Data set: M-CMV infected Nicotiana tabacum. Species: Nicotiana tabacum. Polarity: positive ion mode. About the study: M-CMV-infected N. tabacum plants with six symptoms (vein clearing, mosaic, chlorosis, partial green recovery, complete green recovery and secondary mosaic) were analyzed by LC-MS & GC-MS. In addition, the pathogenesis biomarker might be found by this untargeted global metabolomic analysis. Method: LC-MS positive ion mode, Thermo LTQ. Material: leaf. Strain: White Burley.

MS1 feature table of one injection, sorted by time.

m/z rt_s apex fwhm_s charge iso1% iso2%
191.2 149 1.5e4 6 - - -
416.4 149 1.5e4 4 - - -
334.6 149 1.3e4 4 - - -
330.5 149 1.1e4 5 - - -
496.5 149 1.9e4 2 - - -
497.4 149 1.5e4 2 1 42 -
85.1 150 2.1e4 24 - - -
488.2 150 1.3e4 3 - - -
295.1 150 5.6e4 3 - - -
194.1 150 2.0e4 19 - - -
346.1 151 1.1e4 3 - - -
146.0 151 3.0e4 4 - - -
393.0 151 1.9e4 1 - - -
276.1 151 1.7e4 2 - - -
249.1 151 1.4e4 5 - - -
414.2 151 1.3e4 4 - - -
850.8 151 9.7e3 5 - - -
392.1 152 3.3e4 2 - - -
309.3 152 2.4e4 2 - - -
201.0 152 2.3e4 10 - - -
381.3 152 2.1e4 2 - - -
426.2 152 1.5e4 5 - - -
285.2 152 1.3e4 2 - - -
356.3 152 1.1e4 2 - - -
315.2 152 1.1e4 3 - - -
370.2 152 1.0e4 4 - - -
413.2 153 3.0e4 2 - - -
263.2 153 1.1e4 2 - - -
325.2 153 1.0e4 4 - - -
622.9 154 4.4e4 2 - - -
317.4 154 3.7e4 3 - - -
578.5 154 2.4e4 3 - - -
354.2 154 1.8e4 2 - - -
502.8 154 1.7e4 2 1 32 -
617.7 154 1.3e4 2 - - -
390.2 154 1.2e4 2 - - -
385.2 154 1.2e4 2 - - -
316.3 154 1.6e4 2 - - -
637.5 154 1.4e4 3 - - -
232.2 154 2.4e4 2 - - -
